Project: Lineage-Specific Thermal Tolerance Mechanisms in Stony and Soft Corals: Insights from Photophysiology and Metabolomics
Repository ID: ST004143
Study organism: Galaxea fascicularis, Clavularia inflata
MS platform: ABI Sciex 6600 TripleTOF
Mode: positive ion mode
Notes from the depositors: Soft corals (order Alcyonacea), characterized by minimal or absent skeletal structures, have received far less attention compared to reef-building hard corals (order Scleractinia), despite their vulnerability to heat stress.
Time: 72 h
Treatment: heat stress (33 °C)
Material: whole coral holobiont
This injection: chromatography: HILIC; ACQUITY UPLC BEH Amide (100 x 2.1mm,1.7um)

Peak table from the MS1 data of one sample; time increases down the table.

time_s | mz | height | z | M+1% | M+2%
33 | 255.174 | 6.7e6 | - | - | -
33 | 623.409 | 5.6e6 | - | - | -
33 | 177.127 | 5.4e6 | - | - | -
33 | 489.337 | 5.2e6 | - | - | -
34 | 360.254 | 1.3e7 | - | - | -
34 | 177.091 | 1.2e7 | - | - | -
34 | 213.127 | 1.2e7 | - | - | -
34 | 269.154 | 1.1e7 | - | - | -
34 | 211.112 | 1.1e7 | - | - | -
34 | 179.086 | 1.1e7 | - | - | -
34 | 161.096 | 1.0e7 | - | - | -
34 | 257.154 | 9.6e6 | - | - | -
34 | 185.096 | 9.4e6 | - | - | -
34 | 771.408 | 9.2e6 | - | - | -
34 | 659.428 | 8.8e6 | - | - | -
34 | 237.164 | 8.6e6 | - | - | -
34 | 207.117 | 8.5e6 | - | - | -
34 | 227.143 | 8.5e6 | - | - | -
34 | 171.080 | 7.7e6 | - | - | -
34 | 156.093 | 7.5e6 | - | - | -
34 | 235.148 | 7.2e6 | - | - | -
34 | 129.070 | 6.7e6 | - | - | -
34 | 128.062 | 6.7e6 | - | - | -
34 | 115.054 | 6.2e6 | - | - | -
34 | 197.096 | 5.7e6 | - | - | -
34 | 168.093 | 5.6e6 | - | - | -
34 | 142.078 | 5.4e6 | - | - | -
34 | 372.217 | 5.0e6 | - | - | -
34 | 123.117 | 5.0e6 | - | - | -
34 | 166.078 | 4.6e6 | - | - | -
34 | 219.117 | 4.2e6 | - | - | -
34 | 629.225 | 4.0e6 | - | - | -
34 | 178.078 | 3.9e6 | - | - | -
35 | 173.096 | 1.2e7 | - | - | -
35 | 231.138 | 1.2e7 | - | - | -
35 | 175.112 | 1.1e7 | - | - | -
35 | 313.180 | 1.1e7 | - | - | -
35 | 213.091 | 1.1e7 | - | - | -
35 | 199.112 | 1.0e7 | - | - | -
35 | 153.070 | 1.0e7 | - | - | -
35 | 163.075 | 9.3e6 | - | - | -
35 | 168.081 | 9.2e6 | - | - | -
35 | 159.080 | 8.4e6 | - | - | -
35 | 147.080 | 7.8e6 | - | - | -
35 | 152.062 | 7.8e6 | - | - | -
35 | 436.251 | 6.6e6 | - | - | -
35 | 471.309 | 6.2e6 | - | - | -
35 | 239.143 | 6.0e6 | - | - | -
35 | 151.075 | 5.9e6 | - | - | -
35 | 329.211 | 5.9e6 | - | - | -
35 | 141.070 | 5.9e6 | - | - | -
35 | 332.222 | 5.8e6 | - | - | -
35 | 340.227 | 1.2e7 | - | - | -
35 | 221.133 | 9.4e6 | - | - | -
35 | 658.419 | 7.5e6 | - | - | -
35 | 149.096 | 7.1e6 | - | - | -
35 | 189.127 | 7.0e6 | - | - | -
35 | 93.070 | 6.8e6 | - | - | -
35 | 267.174 | 6.5e6 | - | - | -
35 | 418.259 | 6.3e6 | - | - | -
35 | 229.159 | 4.7e6 | - | - | -
35 | 342.243 | 4.3e6 | - | - | -
35 | 545.378 | 4.0e6 | - | - | -
36 | 580.388 | 1.0e7 | - | - | -
36 | 361.253 | 1.0e7 | - | - | -
36 | 380.258 | 1.0e7 | - | - | -
36 | 657.415 | 9.2e6 | - | - | -
36 | 373.252 | 8.7e6 | - | - | -
36 | 455.335 | 8.6e6 | - | - | -
36 | 245.154 | 8.5e6 | - | - | -
36 | 596.411 | 8.5e6 | - | - | -
36 | 221.154 | 8.1e6 | - | - | -
36 | 417.278 | 7.5e6 | - | - | -
36 | 233.154 | 7.1e6 | - | - | -
36 | 215.143 | 7.1e6 | - | - | -
36 | 391.263 | 6.9e6 | - | - | -
36 | 201.127 | 6.5e6 | - | - | -
36 | 249.164 | 6.2e6 | - | - | -
36 | 331.190 | 6.1e6 | - | - | -
36 | 329.226 | 5.9e6 | - | - | -
36 | 247.169 | 5.8e6 | - | - | -
36 | 365.247 | 5.6e6 | - | - | -
36 | 307.206 | 5.4e6 | - | - | -
36 | 277.195 | 5.3e6 | - | - | -
36 | 385.273 | 5.2e6 | - | - | -
36 | 377.248 | 5.0e6 | - | - | -
36 | 343.242 | 5.0e6 | - | - | -
36 | 109.065 | 4.9e6 | - | - | -
36 | 191.143 | 4.9e6 | - | - | -
36 | 660.438 | 4.8e6 | - | - | -
36 | 399.269 | 4.7e6 | - | - | -
36 | 295.206 | 4.6e6 | - | - | -
36 | 289.195 | 4.4e6 | - | - | -
36 | 453.300 | 4.4e6 | - | - | -
36 | 351.232 | 4.4e6 | - | - | -
36 | 247.148 | 4.4e6 | - | - | -
36 | 619.435 | 4.2e6 | - | - | -
36 | 318.242 | 4.2e6 | - | - | -
36 | 283.169 | 4.0e6 | - | - | -
36 | 298.216 | 4.0e6 | - | - | -
36 | 275.179 | 4.0e6 | - | - | -
36 | 179.107 | 3.8e6 | - | - | -
36 | 163.148 | 3.6e6 | - | - | -
36 | 207.138 | 3.6e6 | - | - | -
37 | 551.265 | 1.2e7 | - | - | -
37 | 558.488 | 9.2e6 | - | - | -
37 | 551.316 | 8.9e6 | 1 | 45 | -
37 | 265.195 | 8.4e6 | - | - | -
37 | 468.407 | 8.1e6 | - | - | -
37 | 409.347 | 7.3e6 | - | - | -
37 | 645.341 | 6.0e6 | - | - | -
37 | 335.237 | 4.9e6 | - | - | -
37 | 639.405 | 4.3e6 | - | - | -
37 | 409.311 | 4.3e6 | - | - | -
37 | 353.248 | 4.0e6 | - | - | -
37 | 314.211 | 3.6e6 | - | - | -
37 | 585.322 | 3.5e6 | - | - | -
37 | 429.337 | 1.2e7 | - | - | -
37 | 405.277 | 1.1e7 | - | - | -
37 | 296.222 | 1.1e7 | - | - | -
37 | 456.348 | 1.0e7 | - | - | -
37 | 411.326 | 9.4e6 | - | - | -
37 | 396.289 | 7.8e6 | - | - | -
37 | 95.049 | 7.3e6 | - | - | -
37 | 438.301 | 7.3e6 | - | - | -
37 | 611.337 | 6.5e6 | - | - | -
37 | 320.257 | 5.3e6 | - | - | -
37 | 629.418 | 5.0e6 | - | - | -
37 | 275.201 | 4.3e6 | - | - | -
38 | 347.237 | 1.2e7 | - | - | -
38 | 456.405 | 1.0e7 | - | - | -
38 | 427.321 | 1.0e7 | - | - | -
39 | 289.252 | 1.2e7 | - | - | -
39 | 293.211 | 1.1e7 | - | - | -
39 | 355.263 | 9.3e6 | - | - | -
39 | 477.356 | 9.2e6 | - | - | -
39 | 442.389 | 8.8e6 | - | - | -
39 | 448.270 | 7.7e6 | - | - | -
39 | 413.342 | 6.8e6 | - | - | -
39 | 390.279 | 6.1e6 | - | - | -
39 | 472.401 | 5.7e6 | - | - | -
39 | 279.232 | 5.3e6 | - | - | -
39 | 434.253 | 5.1e6 | - | - | -
39 | 203.143 | 5.0e6 | - | - | -
39 | 214.159 | 4.9e6 | - | - | -
39 | 357.279 | 4.7e6 | - | - | -
39 | 445.332 | 4.5e6 | - | - | -
39 | 371.258 | 4.0e6 | - | - | -
39 | 231.174 | 3.3e6 | - | - | -
39 | 319.227 | 1.3e7 | - | - | -
39 | 126.055 | 1.2e7 | - | - | -
39 | 330.300 | 1.1e7 | - | - | -
39 | 239.179 | 1.1e7 | - | - | -
39 | 378.264 | 1.1e7 | - | - | -
39 | 590.427 | 1.0e7 | 1 | 41 | -
39 | 241.195 | 1.0e7 | - | - | -
39 | 313.274 | 9.3e6 | - | - | -
39 | 179.143 | 9.0e6 | - | - | -
39 | 259.206 | 8.9e6 | - | - | -
39 | 305.211 | 8.6e6 | - | - | -
39 | 444.332 | 8.5e6 | - | - | -
39 | 376.248 | 7.7e6 | - | - | -
39 | 426.322 | 6.5e6 | - | - | -
39 | 428.339 | 6.4e6 | - | - | -
39 | 84.045 | 6.2e6 | - | - | -
39 | 303.268 | 5.8e6 | - | - | -
39 | 734.594 | 5.7e6 | - | - | -
39 | 438.336 | 5.6e6 | - | - | -
39 | 215.179 | 5.6e6 | - | - | -
39 | 277.216 | 5.5e6 | - | - | -
39 | 611.286 | 5.2e6 | - | - | -
39 | 345.242 | 5.2e6 | - | - | -
39 | 342.242 | 4.8e6 | - | - | -
39 | 396.217 | 4.7e6 | - | - | -
39 | 613.482 | 4.3e6 | - | - | -
39 | 760.608 | 3.5e6 | - | - | -
39 | 516.426 | 3.0e6 | - | - | -
39 | 261.221 | 3.0e6 | - | - | -
40 | 392.243 | 1.1e7 | - | - | -
40 | 429.275 | 6.2e6 | - | - | -
40 | 332.257 | 5.3e6 | - | - | -
40 | 736.609 | 5.2e6 | - | - | -
40 | 316.227 | 4.5e6 | - | - | -
40 | 390.264 | 4.3e6 | - | - | -
40 | 605.420 | 4.2e6 | - | - | -
40 | 732.578 | 3.5e6 | - | - | -
41 | 406.259 | 1.2e7 | - | - | -
41 | 558.488 | 1.2e7 | 1 | 42 | -
41 | 554.493 | 1.0e7 | 1 | 43 | -
41 | 752.567 | 5.1e6 | - | - | -
41 | 451.234 | 4.4e6 | - | - | -
41 | 774.550 | 3.8e6 | 1 | 53 | -
41 | 395.145 | 2.1e6 | - | - | -
42 | 614.428 | 3.1e6 | - | - | -
42 | 738.551 | 2.6e6 | - | - | -
42 | 760.534 | 1.9e6 | - | - | -
42 | 307.995 | 1.7e6 | - | - | -
42 | 298.274 | 1.6e6 | - | - | -
42 | 305.997 | 1.4e6 | - | - | -
43 | 356.352 | 1.2e7 | 1 | 23 | -
43 | 533.344 | 5.3e6 | 1 | 36 | -
43 | 398.202 | 2.4e6 | - | - | -
43 | 320.256 | 2.2e6 | - | - | -
43 | 402.395 | 1.9e6 | - | - | -
43 | 343.113 | 1.7e6 | - | - | -
43 | 520.509 | 1.7e6 | - | - | -
43 | 517.347 | 1.6e6 | - | - | -
44 | 213.113 | 1.9e6 | - | - | -
44 | 413.193 | 1.8e6 | - | - | -
45 | 374.363 | 3.8e6 | - | - | -
45 | 161.082 | 3.3e6 | - | - | -
45 | 420.257 | 2.5e6 | - | - | -
45 | 85.051 | 2.2e6 | - | - | -
45 | 127.073 | 2.0e6 | - | - | -
45 | 172.087 | 1.9e6 | - | - | -
45 | 403.260 | 1.8e6 | - | - | -
45 | 461.265 | 1.7e6 | - | - | -
45 | 771.409 | 1.5e6 | - | - | -
45 | 251.103 | 1.2e6 | - | - | -
45 | 146.071 | 1.1e6 | - | - | -
45 | 300.290 | 1.2e7 | 1 | 18 | -
45 | 111.055 | 5.4e6 | - | - | -
45 | 134.071 | 4.6e6 | - | - | -
45 | 112.087 | 4.3e6 | - | - | -
45 | 99.067 | 3.5e6 | - | - | -
45 | 114.091 | 2.8e6 | - | - | -
45 | 187.098 | 2.5e6 | - | - | -
45 | 185.082 | 1.8e6 | - | - | -
45 | 409.331 | 1.5e6 | - | - | -
45 | 226.108 | 1.4e6 | - | - | -
45 | 294.243 | 1.1e6 | - | - | -
45 | 811.641 | 1.1e6 | - | - | -
46 | 126.077 | 9.3e6 | - | - | -
46 | 400.415 | 4.6e6 | 1 | 29 | -
46 | 163.098 | 4.4e6 | - | - | -
46 | 149.082 | 3.7e6 | - | - | -
46 | 189.113 | 2.4e6 | - | - | -
46 | 140.093 | 2.4e6 | - | - | -
46 | 176.118 | 2.3e6 | - | - | -
46 | 151.098 | 2.1e6 | - | - | -
46 | 121.076 | 2.1e6 | - | - | -
46 | 200.093 | 1.8e6 | - | - | -
46 | 186.103 | 1.6e6 | - | - | -
46 | 284.295 | 1.3e6 | - | - | -
46 | 184.087 | 1.2e6 | - | - | -
46 | 136.062 | 1.1e6 | - | - | -
46 | 244.118 | 1.0e6 | - | - | -
47 | 96.056 | 9.6e6 | - | - | -
47 | 386.399 | 9.5e6 | 1 | 26 | -
47 | 346.332 | 5.2e6 | - | - | -
47 | 175.098 | 3.4e6 | - | - | -
47 | 135.067 | 3.1e6 | - | - | -
47 | 328.321 | 3.0e6 | - | - | -
47 | 176.093 | 2.8e6 | - | - | -
47 | 165.113 | 2.6e6 | - | - | -
47 | 526.302 | 1.8e6 | - | - | -
47 | 129.066 | 1.4e6 | - | - | -
47 | 840.560 | 1.2e6 | - | - | -
47 | 112.051 | 1.2e6 | - | - | -
47 | 84.056 | 9.6e6 | - | - | -
47 | 162.103 | 4.0e6 | - | - | -
47 | 369.148 | 2.9e6 | - | - | -
47 | 630.479 | 2.2e6 | - | - | -
47 | 199.098 | 2.1e6 | - | - | -
47 | 190.109 | 1.9e6 | - | - | -
47 | 615.440 | 1.6e6 | - | - | -
47 | 746.592 | 1.6e6 | - | - | -
47 | 394.161 | 1.1e6 | - | - | -
47 | 175.087 | 1.0e6 | - | - | -
47 | 177.088 | 1.0e6 | - | - | -
47 | 81.045 | 9.7e5 | - | - | -
48 | 817.486 | 4.9e6 | - | - | -
48 | 360.263 | 4.3e6 | - | - | -
48 | 611.287 | 2.9e6 | - | - | -
48 | 617.457 | 2.0e6 | - | - | -
48 | 370.368 | 1.9e6 | - | - | -
48 | 826.548 | 1.5e6 | - | - | -
48 | 377.251 | 1.4e6 | - | - | -
48 | 433.309 | 1.1e6 | - | - | -
49 | 438.358 | 8.5e6 | 1 | 35 | -
49 | 538.375 | 6.6e6 | 1 | 41 | -
49 | 819.502 | 3.9e6 | 1 | 55 | -
49 | 839.544 | 1.2e6 | - | - | -
49 | 191.129 | 1.1e6 | - | - | -
49 | 151.087 | 1.0e6 | - | - | -
49 | 791.471 | 1.1e7 | 1 | 51 | -
49 | 332.231 | 7.9e6 | - | - | -
49 | 793.485 | 6.9e6 | 1 | 47 | -
49 | 259.206 | 6.6e6 | - | - | -
49 | 589.426 | 6.2e6 | - | - | -
49 | 613.482 | 4.6e6 | 1 | 45 | -
49 | 591.441 | 4.4e6 | 1 | 49 | -
49 | 674.505 | 2.9e6 | - | - | -
49 | 338.277 | 2.8e6 | - | - | -
49 | 800.531 | 2.7e6 | 1 | 54 | -
49 | 87.391 | 2.7e6 | - | - | -
49 | 807.442 | 2.4e6 | - | - | -
49 | 258.193 | 1.9e6 | - | - | -
49 | 351.253 | 1.9e6 | - | - | -
49 | 615.498 | 1.9e6 | - | - | -
49 | 593.456 | 1.9e6 | - | - | -
49 | 339.290 | 1.7e6 | - | - | -
49 | 834.577 | 1.5e6 | - | - | -
49 | 454.124 | 1.5e6 | - | - | -
49 | 235.169 | 1.3e6 | - | - | -
49 | 751.480 | 1.1e6 | - | - | -
49 | 95.049 | 9.1e5 | - | - | -
50 | 378.264 | 1.2e7 | - | - | -
50 | 319.227 | 6.6e6 | 1 | 24 | -
50 | 585.452 | 3.5e6 | - | - | -
50 | 311.258 | 3.2e6 | - | - | -
50 | 309.243 | 2.8e6 | - | - | -
50 | 261.221 | 2.0e6 | - | - | -
50 | 267.179 | 2.0e6 | - | - | -
50 | 764.530 | 1.7e6 | - | - | -
50 | 493.245 | 1.6e6 | - | - | -
50 | 243.211 | 1.5e6 | - | - | -
50 | 525.358 | 1.4e6 | - | - | -
50 | 810.472 | 1.2e6 | - | - | -
50 | 140.082 | 1.2e6 | - | - | -
50 | 391.284 | 1.1e6 | - | - | -
51 | 510.379 | 8.7e6 | - | - | -
51 | 160.097 | 6.2e6 | - | - | -
51 | 375.289 | 5.9e6 | - | - | -
51 | 254.129 | 4.2e6 | - | - | -
51 | 409.331 | 4.2e6 | - | - | -
51 | 277.216 | 3.7e6 | - | - | -
51 | 603.405 | 2.7e6 | - | - | -
51 | 428.338 | 2.6e6 | - | - | -
51 | 423.309 | 2.0e6 | - | - | -
51 | 427.259 | 1.7e6 | - | - | -
51 | 188.118 | 1.6e6 | - | - | -
51 | 357.279 | 1.5e6 | - | - | -
51 | 409.295 | 1.4e6 | - | - | -
51 | 474.358 | 1.3e6 | - | - | -
51 | 427.323 | 1.1e6 | - | - | -
51 | 274.254 | 9.0e5 | - | - | -
52 | 362.326 | 8.8e6 | 1 | 21 | -
52 | 392.243 | 7.5e6 | 1 | 26 | -
52 | 332.258 | 6.3e6 | 1 | 17 | -
52 | 155.010 | 4.4e6 | - | - | -
52 | 349.310 | 4.3e6 | - | - | -
52 | 279.232 | 3.9e6 | - | - | -
52 | 417.297 | 3.5e6 | - | - | -
52 | 390.264 | 3.2e6 | - | - | -
52 | 332.221 | 1.5e6 | - | - | -
52 | 177.127 | 1.2e6 | - | - | -
53 | 405.277 | 9.4e6 | 1 | 23 | -
53 | 393.300 | 8.0e6 | 1 | 29 | -
53 | 307.227 | 7.8e6 | - | - | -
53 | 397.295 | 5.4e6 | - | - | -
53 | 331.300 | 4.6e6 | 1 | 25 | -
53 | 422.303 | 3.4e6 | - | - | -
53 | 325.237 | 3.1e6 | - | - | -
53 | 289.216 | 2.9e6 | - | - | -
53 | 585.365 | 2.9e6 | - | - | -
53 | 846.535 | 1.9e6 | - | - | -
53 | 598.397 | 1.1e6 | - | - | -
53 | 257.128 | 1.1e6 | - | - | -
53 | 818.504 | 4.8e6 | - | - | -
53 | 631.436 | 2.9e6 | 1 | 54 | -
53 | 196.170 | 2.7e6 | - | - | -
53 | 820.519 | 2.7e6 | - | - | -
53 | 231.174 | 2.4e6 | - | - | -
53 | 291.195 | 1.7e6 | - | - | -
53 | 823.462 | 1.3e6 | - | - | -
54 | 363.289 | 7.8e6 | 1 | 25 | -
54 | 605.421 | 5.3e6 | 1 | 49 | -
54 | 249.185 | 4.6e6 | - | - | -
54 | 588.411 | 3.4e6 | - | - | -
54 | 405.261 | 2.9e6 | - | - | -
54 | 277.227 | 2.7e6 | - | - | -
54 | 261.108 | 2.3e6 | - | - | -
54 | 137.060 | 2.0e6 | - | - | -
55 | 347.258 | 8.1e6 | 1 | 20 | 19
55 | 574.432 | 4.1e6 | 1 | 34 | -
55 | 476.301 | 3.4e6 | - | - | -
55 | 329.247 | 2.5e6 | - | - | -
55 | 195.138 | 1.9e6 | - | - | -
55 | 379.284 | 1.6e6 | - | - | -
55 | 806.587 | 1.3e6 | - | - | -
55 | 99.081 | 1.2e6 | - | - | -
55 | 319.263 | 1.2e6 | - | - | -
55 | 268.145 | 1.2e6 | - | - | -
55 | 444.275 | 1.1e6 | - | - | -
55 | 293.211 | 6.8e6 | 1 | 18 | -
55 | 389.266 | 4.4e6 | - | - | -
55 | 179.143 | 3.7e6 | - | - | -
55 | 140.107 | 3.5e6 | - | - | -
55 | 158.118 | 2.2e6 | - | - | -
55 | 207.124 | 1.8e6 | - | - | -
55 | 343.113 | 1.5e6 | - | - | -
55 | 72.081 | 1.4e6 | - | - | -
55 | 273.185 | 1.2e6 | - | - | -
55 | 421.293 | 1.1e6 | - | - | -
55 | 207.138 | 1.0e6 | - | - | -
55 | 611.288 | 9.7e5 | - | - | -
55 | 343.227 | 9.3e5 | - | - | -
56 | 272.201 | 8.2e6 | 1 | 21 | -
56 | 303.268 | 7.0e6 | 1 | 21 | -
